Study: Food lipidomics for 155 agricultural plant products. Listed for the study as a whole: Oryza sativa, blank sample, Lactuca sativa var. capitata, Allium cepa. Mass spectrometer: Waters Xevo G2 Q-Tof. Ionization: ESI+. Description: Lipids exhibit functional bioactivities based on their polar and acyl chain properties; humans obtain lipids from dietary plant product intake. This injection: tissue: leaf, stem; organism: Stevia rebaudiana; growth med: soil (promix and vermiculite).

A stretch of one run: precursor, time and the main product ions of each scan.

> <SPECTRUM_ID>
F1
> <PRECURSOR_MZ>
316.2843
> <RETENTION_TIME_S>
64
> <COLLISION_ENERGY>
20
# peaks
316.289 (1000)
299.276 (194)
298.276 (264)
298.244 (135)
281.262 (116)
280.267 (244)
280.232 (69)
262.259 (203)
251.265 (48)
250.260 (155)
250.249 (551)
239.249 (115)
238.251 (151)
212.241 (232)
212.229 (52)
149.054 (121)
135.122 (81)
117.071 (54)

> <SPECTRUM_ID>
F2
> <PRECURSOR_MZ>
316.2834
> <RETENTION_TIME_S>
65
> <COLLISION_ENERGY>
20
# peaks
299.066 (171)
298.283 (965)
298.271 (644)
280.277 (177)
280.266 (194)
267.170 (153)
260.246 (130)
254.242 (365)
252.254 (159)
252.233 (147)
250.262 (326)
250.246 (1000)
238.243 (130)
175.159 (165)
110.110 (236)
108.089 (118)
108.081 (165)
102.053 (171)

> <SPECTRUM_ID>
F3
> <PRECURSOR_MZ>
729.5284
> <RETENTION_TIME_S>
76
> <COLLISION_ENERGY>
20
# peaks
348.256 (227)
347.258 (1000)
305.237 (166)
288.251 (132)
288.237 (122)
287.248 (277)
287.236 (796)
269.228 (328)
217.160 (135)
213.174 (219)
187.148 (382)
179.142 (234)
177.163 (248)
175.145 (103)
173.132 (172)
147.114 (142)
119.087 (111)
107.088 (138)

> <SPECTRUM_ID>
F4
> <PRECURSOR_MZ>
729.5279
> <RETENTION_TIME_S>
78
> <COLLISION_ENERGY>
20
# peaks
348.254 (201)
347.260 (727)
305.259 (107)
287.236 (1000)
269.235 (157)
269.225 (399)
231.165 (346)
229.191 (112)
199.143 (190)
193.163 (162)
187.147 (139)
187.103 (115)
177.165 (140)
175.136 (147)
173.142 (161)
161.127 (113)
159.120 (169)
149.131 (157)

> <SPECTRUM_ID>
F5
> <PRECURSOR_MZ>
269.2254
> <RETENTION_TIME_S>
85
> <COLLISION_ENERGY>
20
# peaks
213.161 (491)
201.160 (305)
199.147 (742)
185.131 (422)
173.134 (550)
171.118 (715)
159.117 (675)
157.103 (1000)
150.137 (382)
145.101 (759)
143.086 (494)
133.102 (467)
131.088 (640)
119.084 (797)
117.068 (333)
109.102 (379)
107.085 (510)
105.068 (413)

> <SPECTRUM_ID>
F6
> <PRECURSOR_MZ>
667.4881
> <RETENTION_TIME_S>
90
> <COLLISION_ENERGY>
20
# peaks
569.284 (26)
501.195 (71)
346.250 (189)
346.228 (47)
345.286 (17)
345.235 (1000)
345.192 (78)
344.931 (17)
298.802 (26)

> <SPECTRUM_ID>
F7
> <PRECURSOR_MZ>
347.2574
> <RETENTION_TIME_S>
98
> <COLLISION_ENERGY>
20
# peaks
287.242 (234)
259.238 (518)
213.163 (245)
187.154 (1000)
175.151 (237)
173.136 (351)
161.134 (203)
145.103 (309)
143.091 (217)
133.108 (692)
133.102 (264)
131.084 (200)
123.116 (228)
121.107 (203)
119.089 (458)
109.099 (685)
107.090 (287)
105.070 (781)

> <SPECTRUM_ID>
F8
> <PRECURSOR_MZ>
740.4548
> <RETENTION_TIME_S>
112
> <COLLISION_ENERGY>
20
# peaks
545.381 (436)
544.380 (172)
544.350 (198)
543.375 (527)
543.345 (542)
336.260 (333)
335.255 (1000)
285.174 (86)
283.164 (175)
283.149 (464)
211.132 (184)
210.118 (188)
209.117 (444)
181.127 (207)
163.117 (203)
159.122 (91)
121.103 (173)
109.100 (64)

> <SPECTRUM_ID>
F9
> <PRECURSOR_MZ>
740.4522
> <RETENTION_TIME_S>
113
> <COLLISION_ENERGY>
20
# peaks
561.376 (108)
545.382 (141)
545.349 (101)
544.369 (155)
543.369 (538)
543.345 (257)
336.275 (75)
336.261 (145)
335.260 (1000)
285.159 (60)
284.170 (63)
283.154 (666)
211.131 (55)
209.127 (110)
209.114 (407)
163.115 (65)
135.117 (165)
134.068 (55)

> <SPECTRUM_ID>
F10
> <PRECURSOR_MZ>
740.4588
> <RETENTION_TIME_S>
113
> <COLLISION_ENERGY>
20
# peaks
545.372 (149)
544.368 (259)
543.366 (1000)
336.251 (137)
335.260 (820)
285.167 (69)
284.153 (147)
283.154 (828)
261.216 (83)
217.180 (146)
211.127 (67)
209.118 (551)
209.102 (105)
181.121 (127)
180.132 (256)
163.118 (188)
135.118 (72)
133.109 (108)

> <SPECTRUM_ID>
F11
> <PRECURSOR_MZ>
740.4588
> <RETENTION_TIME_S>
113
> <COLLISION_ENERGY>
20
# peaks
562.387 (82)
545.377 (326)
544.370 (280)
543.363 (1000)
379.273 (89)
336.268 (146)
336.247 (73)
335.258 (960)
284.153 (208)
283.153 (756)
210.127 (79)
209.119 (781)
209.106 (132)
193.119 (61)
163.117 (98)
163.108 (172)
107.095 (63)
107.087 (67)

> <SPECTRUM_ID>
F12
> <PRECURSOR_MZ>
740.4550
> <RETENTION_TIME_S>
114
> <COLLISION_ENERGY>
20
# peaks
600.867 (139)
546.380 (124)
545.380 (211)
544.377 (322)
543.365 (1000)
336.267 (253)
336.250 (68)
335.264 (566)
335.246 (280)
283.161 (354)
283.150 (566)
261.221 (149)
209.122 (678)
164.120 (68)
163.111 (224)
135.120 (86)
135.110 (74)
109.099 (156)

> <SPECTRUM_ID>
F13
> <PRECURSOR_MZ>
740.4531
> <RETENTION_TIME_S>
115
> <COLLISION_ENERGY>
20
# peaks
545.370 (113)
544.374 (145)
543.406 (46)
543.366 (537)
336.264 (193)
336.246 (92)
335.257 (1000)
284.164 (77)
283.153 (693)
261.223 (59)
210.123 (46)
209.119 (465)
163.114 (120)
145.106 (91)
135.113 (46)
123.084 (58)
121.098 (45)
107.084 (53)

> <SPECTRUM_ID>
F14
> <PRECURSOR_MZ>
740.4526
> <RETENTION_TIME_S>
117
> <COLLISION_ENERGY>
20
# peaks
547.480 (70)
544.389 (59)
544.364 (211)
543.374 (352)
543.352 (479)
336.260 (144)
335.257 (1000)
326.218 (76)
284.178 (88)
283.151 (854)
259.204 (80)
227.138 (53)
211.122 (72)
209.120 (59)
163.116 (53)
160.120 (58)
153.088 (51)
121.096 (120)

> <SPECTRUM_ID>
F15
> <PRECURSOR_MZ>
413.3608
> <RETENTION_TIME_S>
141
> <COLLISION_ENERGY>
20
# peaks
396.356 (447)
393.241 (330)
322.347 (245)
322.315 (319)
321.314 (458)
237.223 (287)
213.859 (255)
177.155 (340)
153.128 (234)
149.137 (234)
125.138 (309)
125.095 (266)
124.119 (213)
123.120 (691)
121.104 (1000)
111.121 (266)
110.111 (394)
109.101 (564)

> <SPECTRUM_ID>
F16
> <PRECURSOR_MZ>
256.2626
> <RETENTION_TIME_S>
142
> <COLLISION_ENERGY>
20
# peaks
156.987 (261)
135.082 (522)
117.135 (290)
116.112 (290)
116.105 (754)
116.052 (333)
112.089 (1000)
102.088 (290)

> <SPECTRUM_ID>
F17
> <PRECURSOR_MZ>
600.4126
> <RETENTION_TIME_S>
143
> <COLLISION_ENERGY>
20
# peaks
383.225 (407)
261.171 (429)
230.155 (1000)
223.130 (532)
221.160 (574)
211.148 (510)
207.137 (381)
197.135 (580)
173.091 (401)
171.120 (506)
165.091 (460)
159.116 (520)
157.102 (423)
147.115 (435)
145.101 (849)
133.103 (785)
119.086 (669)
105.072 (391)

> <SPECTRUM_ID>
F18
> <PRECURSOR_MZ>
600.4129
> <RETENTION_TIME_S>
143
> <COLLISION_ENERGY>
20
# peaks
234.159 (566)
233.160 (459)
222.144 (490)
209.130 (463)
197.136 (491)
195.117 (490)
171.114 (545)
169.098 (519)
167.108 (867)
157.098 (917)
147.079 (655)
145.105 (869)
143.081 (1000)
133.104 (544)
119.092 (577)
119.081 (518)
109.104 (854)
107.086 (496)

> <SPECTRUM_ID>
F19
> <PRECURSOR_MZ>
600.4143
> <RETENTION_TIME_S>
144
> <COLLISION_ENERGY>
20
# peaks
337.241 (597)
233.154 (521)
213.168 (408)
203.152 (439)
197.134 (546)
183.114 (403)
175.111 (471)
167.098 (491)
159.120 (940)
158.106 (429)
157.103 (971)
145.104 (858)
143.084 (484)
133.102 (458)
121.104 (1000)
119.088 (405)
107.090 (711)
107.084 (424)

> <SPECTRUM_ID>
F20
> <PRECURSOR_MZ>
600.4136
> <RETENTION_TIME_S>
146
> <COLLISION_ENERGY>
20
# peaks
286.184 (359)
269.195 (311)
233.129 (476)
211.150 (493)
199.144 (792)
197.115 (458)
187.146 (833)
185.128 (439)
181.115 (1000)
171.122 (417)
167.108 (500)
159.117 (432)
157.101 (397)
133.101 (482)
121.106 (607)
119.086 (854)
109.104 (356)
107.087 (808)

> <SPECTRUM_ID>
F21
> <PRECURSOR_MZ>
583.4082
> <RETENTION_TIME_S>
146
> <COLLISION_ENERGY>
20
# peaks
583.404 (453)
492.369 (348)
368.244 (677)
351.226 (335)
221.147 (621)
209.136 (354)
201.172 (487)
185.129 (640)
169.098 (603)
167.078 (1000)
165.089 (359)
158.100 (559)
157.101 (565)
149.095 (335)
145.105 (379)
133.104 (570)
121.095 (584)
109.105 (435)

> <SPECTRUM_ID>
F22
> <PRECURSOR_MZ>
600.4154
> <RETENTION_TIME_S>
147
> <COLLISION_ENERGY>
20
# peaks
237.164 (630)
233.150 (402)
225.137 (357)
221.154 (388)
211.144 (1000)
209.135 (371)
183.122 (331)
173.100 (413)
169.113 (507)
167.106 (445)
161.122 (371)
159.120 (458)
157.104 (575)
157.092 (459)
145.101 (588)
121.104 (541)
119.087 (412)
107.086 (466)

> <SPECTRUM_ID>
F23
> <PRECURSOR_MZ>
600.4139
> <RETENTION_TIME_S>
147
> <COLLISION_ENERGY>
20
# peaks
294.185 (423)
233.158 (432)
209.135 (581)
197.132 (399)
171.120 (693)
165.092 (419)
160.103 (378)
159.114 (460)
157.103 (891)
157.089 (397)
155.109 (367)
155.090 (469)
147.081 (365)
145.106 (673)
135.123 (428)
133.105 (1000)
121.102 (391)
119.085 (703)

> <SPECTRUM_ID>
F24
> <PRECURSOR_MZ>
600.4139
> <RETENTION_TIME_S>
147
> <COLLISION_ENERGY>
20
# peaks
315.220 (782)
224.158 (425)
197.139 (589)
173.131 (687)
171.116 (465)
170.109 (519)
169.104 (419)
167.105 (724)
163.951 (432)
159.119 (1000)
147.118 (526)
145.102 (808)
139.116 (402)
135.119 (533)
133.102 (390)
121.105 (673)
119.074 (630)
107.088 (830)

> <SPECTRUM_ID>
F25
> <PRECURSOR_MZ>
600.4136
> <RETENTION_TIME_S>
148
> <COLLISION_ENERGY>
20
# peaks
261.163 (301)
249.161 (192)
187.119 (213)
185.137 (181)
183.116 (299)
173.136 (260)
171.112 (330)
169.103 (174)
167.109 (420)
159.117 (389)
159.083 (225)
157.103 (327)
145.101 (1000)
135.081 (187)
133.101 (340)
121.103 (456)
119.085 (252)
107.089 (240)

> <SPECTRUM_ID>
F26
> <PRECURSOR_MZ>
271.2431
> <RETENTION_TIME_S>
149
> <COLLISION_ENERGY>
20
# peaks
258.137 (243)
214.184 (361)
199.205 (386)
188.155 (277)
175.154 (218)
173.134 (327)
161.107 (294)
159.114 (646)
158.105 (218)
145.103 (587)
141.126 (285)
133.097 (210)
131.084 (705)
119.092 (210)
119.083 (1000)
111.991 (386)
105.072 (582)
105.066 (904)

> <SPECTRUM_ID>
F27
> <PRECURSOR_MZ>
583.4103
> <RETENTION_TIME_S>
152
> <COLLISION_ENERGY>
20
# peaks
583.407 (1000)
565.407 (313)
283.204 (378)
221.150 (510)
220.121 (346)
217.157 (344)
199.158 (293)
197.135 (385)
183.122 (316)
171.119 (376)
165.090 (402)
157.103 (731)
147.120 (365)
145.103 (882)
123.076 (383)
121.106 (573)
119.089 (472)
107.088 (490)

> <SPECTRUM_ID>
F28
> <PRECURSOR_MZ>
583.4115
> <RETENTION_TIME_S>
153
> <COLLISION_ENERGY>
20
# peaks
583.407 (898)
271.182 (367)
261.173 (524)
259.145 (361)
221.150 (333)
221.132 (441)
197.131 (382)
183.119 (408)
169.105 (455)
167.108 (631)
157.105 (332)
151.074 (534)
147.117 (436)
145.100 (841)
143.087 (517)
121.101 (1000)
119.088 (616)
107.088 (476)

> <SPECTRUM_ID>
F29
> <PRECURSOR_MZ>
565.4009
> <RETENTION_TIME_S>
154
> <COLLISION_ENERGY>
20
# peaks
565.402 (280)
277.193 (553)
241.160 (250)
221.156 (508)
197.134 (504)
184.077 (1000)
182.115 (384)
181.128 (321)
175.145 (243)
171.115 (284)
163.115 (224)
162.103 (265)
159.122 (239)
158.114 (273)
157.098 (336)
145.104 (340)
133.105 (445)
121.102 (788)

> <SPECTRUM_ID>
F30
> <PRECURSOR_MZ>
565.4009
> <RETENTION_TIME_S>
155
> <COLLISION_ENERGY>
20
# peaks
565.393 (615)
273.161 (487)
209.131 (375)
203.143 (264)
201.167 (250)
199.155 (264)
197.152 (1000)
197.133 (333)
185.134 (402)
184.087 (526)
184.074 (938)
181.123 (225)
165.094 (277)
143.095 (291)
133.105 (250)
121.102 (250)
119.087 (271)
117.064 (913)

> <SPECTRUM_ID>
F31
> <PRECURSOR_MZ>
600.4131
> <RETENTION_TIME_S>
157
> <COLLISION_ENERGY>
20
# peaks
491.357 (533)
255.159 (733)
233.146 (746)
221.157 (741)
197.135 (1000)
195.121 (673)
185.130 (667)
183.114 (583)
173.135 (553)
171.116 (488)
157.109 (425)
157.100 (879)
143.092 (434)
135.081 (471)
133.099 (741)
121.102 (959)
119.081 (629)
107.086 (671)

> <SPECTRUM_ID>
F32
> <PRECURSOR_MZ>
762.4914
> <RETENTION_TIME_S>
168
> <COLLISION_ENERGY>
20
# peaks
762.491 (263)
730.474 (107)
730.216 (70)
632.462 (83)
623.505 (77)
623.470 (58)
622.493 (121)
622.461 (306)
621.490 (136)
621.462 (325)
590.447 (347)
589.444 (700)
278.185 (226)
277.179 (1000)
272.925 (84)
249.186 (87)
241.171 (60)
137.063 (56)

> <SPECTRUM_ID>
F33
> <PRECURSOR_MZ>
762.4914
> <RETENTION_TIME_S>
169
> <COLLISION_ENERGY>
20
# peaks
762.496 (219)
730.497 (97)
730.449 (215)
622.457 (83)
621.468 (876)
621.422 (148)
591.461 (57)
590.471 (95)
590.440 (198)
589.449 (480)
589.420 (112)
278.183 (117)
277.180 (1000)
241.249 (85)
231.172 (70)
204.182 (87)
203.190 (89)
203.174 (183)

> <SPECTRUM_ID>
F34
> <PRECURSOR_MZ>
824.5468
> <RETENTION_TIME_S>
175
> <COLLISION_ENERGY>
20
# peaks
612.481 (322)
611.463 (438)
530.389 (225)
529.385 (308)
335.261 (1000)
335.246 (500)
333.235 (461)
285.206 (193)
184.076 (461)
173.132 (204)
171.111 (281)
159.117 (218)
147.117 (291)
131.085 (287)
123.106 (227)
121.100 (261)
109.103 (231)
107.086 (243)

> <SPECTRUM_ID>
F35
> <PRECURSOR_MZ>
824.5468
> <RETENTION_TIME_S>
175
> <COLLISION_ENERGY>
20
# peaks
626.432 (299)
612.474 (367)
612.451 (343)
611.486 (670)
611.456 (489)
529.383 (584)
527.395 (202)
336.260 (556)
335.260 (1000)
335.248 (379)
332.231 (302)
279.188 (229)
261.212 (337)
259.199 (279)
241.201 (256)
159.113 (624)
133.104 (215)
121.105 (209)

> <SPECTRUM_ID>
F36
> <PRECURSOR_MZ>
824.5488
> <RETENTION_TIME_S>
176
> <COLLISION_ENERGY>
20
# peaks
627.457 (109)
612.470 (249)
611.466 (477)
611.441 (208)
529.388 (283)
349.227 (135)
337.253 (156)
336.257 (187)
335.260 (1000)
333.240 (270)
275.191 (117)
261.222 (158)
259.206 (277)
184.074 (156)
173.127 (139)
159.118 (128)
149.129 (128)
119.086 (148)

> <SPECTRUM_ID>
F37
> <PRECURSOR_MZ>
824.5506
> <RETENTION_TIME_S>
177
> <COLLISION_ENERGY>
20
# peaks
613.482 (170)
612.477 (176)
611.472 (526)
530.389 (122)
529.387 (360)
489.358 (125)
349.235 (182)
336.261 (290)
335.256 (1000)
333.242 (216)
275.196 (138)
259.207 (161)
215.188 (130)
185.137 (197)
184.072 (209)
147.116 (184)
121.100 (209)
109.106 (190)

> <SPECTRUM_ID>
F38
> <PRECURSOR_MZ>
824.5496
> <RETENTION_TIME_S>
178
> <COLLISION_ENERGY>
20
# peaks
612.482 (204)
611.465 (654)
569.379 (99)
529.405 (107)
336.263 (178)
335.258 (1000)
335.234 (122)
333.253 (202)
331.236 (159)
275.205 (138)
259.201 (315)
175.145 (134)
159.125 (100)
149.129 (107)
133.105 (129)
121.101 (140)
119.089 (177)
109.099 (158)

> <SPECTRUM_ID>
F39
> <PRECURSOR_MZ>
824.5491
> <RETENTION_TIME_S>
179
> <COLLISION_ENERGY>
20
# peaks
612.463 (355)
611.474 (481)
611.453 (499)
609.461 (317)
530.385 (320)
420.229 (394)
338.237 (1000)
336.259 (309)
335.259 (969)
333.246 (341)
331.239 (279)
259.210 (338)
259.198 (559)
184.075 (837)
173.137 (404)
159.121 (289)
131.085 (262)
121.101 (732)

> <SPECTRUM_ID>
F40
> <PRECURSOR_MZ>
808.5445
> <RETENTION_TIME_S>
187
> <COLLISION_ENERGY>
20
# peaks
765.485 (120)
669.519 (127)
668.528 (519)
668.496 (140)
667.533 (1000)
667.493 (150)
612.468 (262)
611.443 (129)
563.945 (154)
388.279 (162)
387.287 (788)
387.250 (130)
351.257 (143)
337.276 (96)
335.255 (335)
331.254 (330)
306.145 (109)
175.146 (120)

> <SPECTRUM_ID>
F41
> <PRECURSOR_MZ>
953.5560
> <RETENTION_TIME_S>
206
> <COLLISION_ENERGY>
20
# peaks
953.563 (355)
676.273 (52)
676.241 (49)
675.270 (169)
632.225 (21)
631.233 (197)
631.200 (185)
630.227 (621)
629.220 (1000)
629.119 (73)
598.167 (31)
597.202 (40)
570.209 (44)
569.200 (59)
558.215 (54)
558.192 (83)
557.197 (238)
556.195 (549)

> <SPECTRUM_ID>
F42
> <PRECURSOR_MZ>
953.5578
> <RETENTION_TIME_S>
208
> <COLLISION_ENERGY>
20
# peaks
953.567 (398)
908.513 (30)
676.261 (47)
675.285 (100)
675.244 (32)
631.239 (128)
631.214 (151)
630.224 (657)
629.221 (1000)
571.230 (24)
570.200 (30)
569.202 (36)
558.201 (107)
558.175 (33)
557.197 (241)
556.193 (619)
497.139 (40)
335.263 (23)

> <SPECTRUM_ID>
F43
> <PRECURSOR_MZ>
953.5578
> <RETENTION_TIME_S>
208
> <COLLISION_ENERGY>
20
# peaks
953.553 (263)
631.242 (50)
631.215 (103)
630.223 (479)
629.221 (1000)
614.488 (128)
613.480 (364)
595.471 (121)
569.205 (58)
558.189 (81)
557.208 (94)
557.186 (150)
556.194 (402)
336.262 (91)
335.259 (344)
261.224 (52)
244.209 (58)
145.046 (50)

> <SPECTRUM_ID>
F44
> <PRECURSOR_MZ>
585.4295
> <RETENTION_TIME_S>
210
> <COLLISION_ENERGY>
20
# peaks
585.438 (232)
361.265 (355)
307.231 (308)
237.159 (366)
223.149 (373)
211.154 (322)
209.126 (243)
193.098 (319)
175.150 (235)
167.110 (232)
147.121 (279)
145.102 (500)
135.114 (246)
133.106 (276)
131.089 (275)
119.090 (1000)
119.084 (426)
107.090 (315)

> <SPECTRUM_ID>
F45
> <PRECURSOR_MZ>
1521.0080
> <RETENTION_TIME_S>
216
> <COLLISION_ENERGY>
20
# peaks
1516.542 (12)
1211.851 (15)
780.531 (10)
779.564 (69)
779.536 (158)
779.475 (26)
778.530 (1000)
778.448 (14)
778.390 (14)
194.513 (15)
184.075 (131)

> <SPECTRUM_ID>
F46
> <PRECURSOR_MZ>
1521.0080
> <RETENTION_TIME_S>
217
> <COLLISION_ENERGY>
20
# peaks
1143.568 (24)
781.383 (15)
781.122 (24)
779.537 (165)
778.672 (11)
778.533 (1000)
573.510 (22)
573.481 (16)
571.531 (12)
571.484 (25)
184.073 (164)
184.062 (53)

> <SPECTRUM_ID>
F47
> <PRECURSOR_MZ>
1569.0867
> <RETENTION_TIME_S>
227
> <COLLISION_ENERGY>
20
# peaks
794.563 (133)
793.560 (434)
792.556 (630)
775.530 (24)
757.506 (24)
615.487 (144)
614.483 (588)
613.480 (1000)
596.474 (104)
595.469 (180)
521.438 (26)
338.278 (28)
337.273 (108)
336.261 (135)
335.257 (425)
333.241 (68)
261.223 (43)
259.205 (44)

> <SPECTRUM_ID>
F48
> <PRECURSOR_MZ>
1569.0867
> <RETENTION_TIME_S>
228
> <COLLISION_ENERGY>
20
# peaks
795.569 (25)
794.565 (151)
793.562 (548)
792.556 (706)
775.526 (28)
615.485 (103)
614.482 (589)
613.478 (1000)
596.471 (91)
595.467 (163)
338.278 (31)
337.271 (110)
336.261 (125)
335.258 (371)
334.242 (19)
333.243 (66)
261.223 (46)
259.205 (28)

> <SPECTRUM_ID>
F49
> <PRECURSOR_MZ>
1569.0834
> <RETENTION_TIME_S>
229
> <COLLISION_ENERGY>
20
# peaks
794.560 (115)
793.556 (430)
793.440 (21)
792.557 (645)
775.521 (20)
615.486 (106)
614.481 (546)
613.479 (1000)
596.475 (85)
595.469 (138)
521.432 (27)
338.280 (27)
337.273 (85)
336.261 (93)
335.257 (423)
333.242 (63)
261.219 (48)
259.208 (24)

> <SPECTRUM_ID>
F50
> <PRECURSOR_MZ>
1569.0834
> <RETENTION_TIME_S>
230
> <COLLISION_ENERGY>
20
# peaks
794.565 (178)
793.562 (520)
792.559 (783)
615.487 (99)
614.480 (557)
613.480 (1000)
596.484 (57)
596.451 (50)
595.468 (150)
346.552 (38)
337.274 (114)
336.262 (71)
335.267 (110)
335.253 (239)
333.243 (75)
317.240 (36)
261.220 (30)
259.209 (39)

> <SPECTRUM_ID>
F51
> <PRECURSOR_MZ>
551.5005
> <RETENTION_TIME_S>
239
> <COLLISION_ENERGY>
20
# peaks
551.496 (1000)
549.473 (48)
333.258 (63)
317.232 (69)
265.198 (52)
220.113 (54)
210.140 (61)
209.133 (73)
197.127 (83)
175.145 (60)
160.121 (52)
159.057 (52)
145.106 (148)
133.098 (115)
123.121 (94)
119.091 (109)
111.119 (138)
109.103 (588)

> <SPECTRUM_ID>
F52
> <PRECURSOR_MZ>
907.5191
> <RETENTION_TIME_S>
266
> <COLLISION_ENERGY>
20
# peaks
907.519 (279)
848.507 (20)
631.223 (182)
630.224 (415)
629.221 (770)
628.214 (182)
602.230 (24)
601.227 (54)
599.195 (65)
598.199 (170)
597.196 (312)
596.190 (23)
572.202 (22)
571.202 (220)
570.203 (506)
569.202 (1000)
542.208 (44)
541.208 (97)

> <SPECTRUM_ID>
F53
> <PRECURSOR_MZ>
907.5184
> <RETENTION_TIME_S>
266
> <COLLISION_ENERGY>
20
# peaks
907.518 (264)
847.501 (21)
631.224 (184)
630.222 (411)
629.221 (768)
628.216 (182)
602.230 (30)
601.225 (63)
599.198 (62)
598.199 (172)
597.197 (328)
571.202 (226)
570.205 (500)
569.201 (1000)
553.206 (22)
542.206 (39)
541.207 (99)
495.170 (21)

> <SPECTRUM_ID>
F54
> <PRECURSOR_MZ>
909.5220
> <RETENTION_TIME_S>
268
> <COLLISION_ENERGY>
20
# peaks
909.518 (220)
907.518 (117)
632.223 (137)
631.223 (486)
630.223 (813)
629.222 (761)
628.216 (164)
602.227 (60)
600.203 (64)
599.197 (147)
598.200 (322)
597.195 (290)
572.203 (143)
571.204 (568)
570.205 (1000)
569.201 (896)
542.211 (73)
541.203 (85)

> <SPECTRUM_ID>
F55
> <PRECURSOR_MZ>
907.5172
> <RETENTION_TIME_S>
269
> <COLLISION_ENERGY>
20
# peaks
907.517 (297)
847.492 (23)
631.223 (179)
630.223 (438)
629.220 (782)
628.212 (197)
602.220 (26)
601.225 (53)
599.197 (67)
598.199 (166)
597.195 (330)
596.192 (31)
572.204 (24)
571.202 (222)
570.204 (504)
569.201 (1000)
542.208 (53)
541.207 (95)

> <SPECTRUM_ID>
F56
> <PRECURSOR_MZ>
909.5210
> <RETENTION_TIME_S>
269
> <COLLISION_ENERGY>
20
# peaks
909.519 (243)
907.518 (114)
632.224 (142)
631.223 (449)
630.224 (760)
629.221 (695)
628.214 (161)
601.225 (56)
600.206 (70)
599.195 (191)
598.198 (313)
597.197 (295)
572.203 (146)
571.203 (568)
570.203 (1000)
569.201 (940)
542.211 (93)
541.205 (107)

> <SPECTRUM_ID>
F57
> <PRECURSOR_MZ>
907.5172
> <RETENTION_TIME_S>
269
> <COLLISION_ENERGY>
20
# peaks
907.519 (281)
631.224 (182)
630.225 (410)
629.221 (826)
628.217 (195)
602.232 (28)
601.231 (55)
600.214 (27)
599.198 (75)
598.198 (158)
597.197 (299)
596.191 (23)
572.200 (24)
571.202 (231)
570.206 (490)
569.201 (1000)
542.211 (52)
541.207 (98)

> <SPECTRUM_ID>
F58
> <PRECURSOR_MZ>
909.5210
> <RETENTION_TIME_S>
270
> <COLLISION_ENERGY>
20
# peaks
909.525 (253)
907.523 (113)
632.223 (152)
631.221 (452)
630.223 (780)
629.221 (739)
628.213 (129)
601.228 (58)
599.199 (176)
598.200 (340)
597.196 (280)
572.203 (169)
571.204 (539)
570.204 (1000)
569.202 (940)
543.213 (60)
542.210 (110)
541.204 (91)

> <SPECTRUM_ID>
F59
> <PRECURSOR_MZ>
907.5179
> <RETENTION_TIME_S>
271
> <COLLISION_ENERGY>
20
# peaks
907.521 (273)
631.221 (205)
630.224 (467)
629.221 (791)
628.215 (223)
602.236 (27)
601.228 (51)
600.209 (34)
599.194 (62)
598.200 (167)
597.195 (346)
596.194 (31)
572.198 (24)
571.201 (249)
570.204 (513)
569.200 (1000)
542.211 (49)
541.203 (117)

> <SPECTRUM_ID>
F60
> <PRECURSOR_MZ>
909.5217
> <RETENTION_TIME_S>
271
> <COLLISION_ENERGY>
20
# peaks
909.526 (262)
907.521 (115)
632.228 (115)
631.222 (470)
630.222 (823)
629.220 (748)
628.219 (122)
602.227 (51)
601.237 (43)
599.196 (190)
598.200 (344)
597.196 (314)
572.205 (189)
571.202 (547)
570.206 (1000)
569.201 (889)
542.217 (76)
541.197 (71)

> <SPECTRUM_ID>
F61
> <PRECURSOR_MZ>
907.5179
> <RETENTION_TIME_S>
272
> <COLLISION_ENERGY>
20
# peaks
907.515 (326)
847.491 (26)
631.222 (189)
630.225 (446)
629.221 (858)
628.214 (185)
602.232 (31)
601.244 (28)
599.194 (61)
598.198 (200)
597.195 (323)
596.196 (22)
571.200 (188)
570.203 (568)
569.201 (1000)
553.206 (26)
542.208 (43)
541.203 (104)

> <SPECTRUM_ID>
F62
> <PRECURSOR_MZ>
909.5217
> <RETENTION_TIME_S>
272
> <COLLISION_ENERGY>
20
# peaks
909.524 (225)
907.515 (129)
632.228 (97)
631.221 (476)
630.224 (847)
629.221 (764)
628.207 (125)
602.232 (60)
600.210 (70)
599.192 (190)
598.198 (358)
597.197 (275)
572.202 (166)
571.204 (592)
570.204 (1000)
569.201 (900)
543.205 (58)
541.200 (91)

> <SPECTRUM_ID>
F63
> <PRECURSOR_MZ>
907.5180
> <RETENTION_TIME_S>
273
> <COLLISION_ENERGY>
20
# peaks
907.518 (185)
847.486 (49)
631.220 (136)
630.223 (451)
629.222 (767)
628.212 (161)
601.216 (46)
599.191 (23)
598.212 (52)
598.184 (85)
597.198 (274)
571.210 (197)
571.185 (56)
570.201 (602)
569.203 (1000)
542.218 (23)
541.208 (66)
541.184 (25)

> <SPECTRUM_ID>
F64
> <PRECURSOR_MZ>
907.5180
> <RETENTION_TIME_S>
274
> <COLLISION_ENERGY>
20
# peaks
875.487 (48)
847.495 (56)
631.218 (240)
630.228 (390)
630.163 (68)
629.222 (910)
628.225 (186)
628.193 (94)
627.221 (54)
599.212 (127)
598.222 (61)
598.197 (74)
597.195 (350)
571.213 (233)
571.186 (59)
570.203 (565)
569.201 (1000)
541.207 (102)

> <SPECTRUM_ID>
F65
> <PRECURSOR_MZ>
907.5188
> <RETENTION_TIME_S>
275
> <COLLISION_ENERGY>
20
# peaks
907.517 (385)
631.221 (272)
630.228 (330)
629.244 (195)
629.218 (589)
629.151 (70)
628.221 (157)
628.188 (70)
627.194 (243)
601.249 (53)
598.174 (45)
597.193 (375)
571.210 (170)
570.204 (381)
570.171 (77)
569.205 (1000)
541.194 (58)
526.153 (89)

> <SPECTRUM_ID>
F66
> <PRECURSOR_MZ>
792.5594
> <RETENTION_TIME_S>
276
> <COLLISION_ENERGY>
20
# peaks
792.567 (284)
609.546 (1000)
605.565 (457)
522.276 (741)
476.354 (296)
309.258 (222)
295.303 (235)
243.197 (247)
187.090 (481)
184.084 (346)

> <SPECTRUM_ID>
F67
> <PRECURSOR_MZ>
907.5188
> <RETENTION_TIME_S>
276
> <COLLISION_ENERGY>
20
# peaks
631.244 (74)
631.212 (174)
630.232 (455)
630.201 (69)
629.231 (1000)
629.188 (382)
628.222 (440)
601.220 (70)
597.192 (250)
572.217 (63)
572.196 (143)
571.192 (183)
570.219 (112)
570.185 (303)
569.225 (138)
569.195 (938)
569.140 (59)
111.110 (208)

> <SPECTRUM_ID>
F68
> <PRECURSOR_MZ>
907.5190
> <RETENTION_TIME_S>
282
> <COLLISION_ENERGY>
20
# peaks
907.525 (199)
880.525 (60)
879.514 (54)
819.518 (44)
631.242 (59)
631.214 (155)
630.228 (614)
629.221 (1000)
628.213 (448)
602.235 (63)
601.226 (142)
600.221 (45)
571.199 (232)
570.208 (477)
569.201 (863)
542.211 (66)
541.231 (42)
541.207 (141)

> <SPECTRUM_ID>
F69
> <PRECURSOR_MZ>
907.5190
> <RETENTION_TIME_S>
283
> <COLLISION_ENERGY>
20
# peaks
907.522 (165)
881.503 (38)
880.525 (51)
879.512 (89)
820.506 (43)
819.505 (56)
631.257 (50)
631.223 (142)
630.224 (440)
629.220 (1000)
628.216 (399)
601.218 (132)
571.206 (176)
570.220 (128)
570.201 (300)
569.204 (786)
542.213 (80)
541.212 (169)

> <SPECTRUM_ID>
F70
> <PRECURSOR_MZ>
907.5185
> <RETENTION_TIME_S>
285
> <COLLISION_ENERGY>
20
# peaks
907.507 (198)
880.498 (48)
632.222 (41)
631.220 (261)
630.223 (572)
629.221 (1000)
628.207 (531)
602.224 (47)
601.222 (56)
600.216 (95)
571.211 (164)
571.176 (49)
570.206 (331)
570.167 (57)
569.202 (775)
543.222 (49)
542.206 (78)
541.208 (138)

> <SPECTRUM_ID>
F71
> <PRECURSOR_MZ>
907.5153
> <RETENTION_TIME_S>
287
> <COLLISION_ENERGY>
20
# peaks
907.519 (168)
880.514 (49)
631.225 (188)
630.237 (274)
630.203 (156)
629.218 (1000)
628.215 (472)
628.173 (66)
602.229 (124)
601.242 (120)
601.208 (50)
571.199 (117)
570.223 (90)
570.193 (362)
569.195 (842)
568.196 (118)
542.208 (80)
541.208 (108)

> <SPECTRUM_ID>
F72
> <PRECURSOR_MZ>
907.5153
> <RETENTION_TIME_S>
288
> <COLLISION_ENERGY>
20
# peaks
631.233 (116)
630.492 (185)
630.234 (417)
630.201 (159)
629.245 (244)
629.222 (1000)
629.190 (283)
628.244 (104)
628.213 (471)
628.185 (343)
602.238 (117)
601.245 (134)
601.207 (234)
571.185 (128)
570.201 (480)
569.212 (879)
541.196 (150)
495.148 (104)

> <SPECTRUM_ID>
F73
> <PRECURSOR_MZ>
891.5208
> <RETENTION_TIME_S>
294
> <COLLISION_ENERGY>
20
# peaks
891.525 (303)
617.260 (82)
617.234 (116)
616.245 (506)
615.243 (966)
614.236 (461)
613.220 (28)
585.220 (30)
584.215 (103)
583.218 (179)
582.201 (49)
557.226 (133)
556.240 (205)
556.215 (290)
555.221 (1000)
514.204 (25)
482.182 (23)
481.186 (66)

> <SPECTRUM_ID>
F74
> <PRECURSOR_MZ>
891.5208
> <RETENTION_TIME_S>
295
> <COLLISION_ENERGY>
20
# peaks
891.520 (397)
831.496 (26)
617.248 (135)
616.237 (506)
615.241 (1000)
615.137 (28)
614.234 (581)
613.240 (53)
585.206 (22)
584.222 (184)
583.213 (209)
582.202 (26)
558.226 (31)
557.229 (194)
556.223 (461)
556.198 (109)
555.221 (951)
481.176 (47)
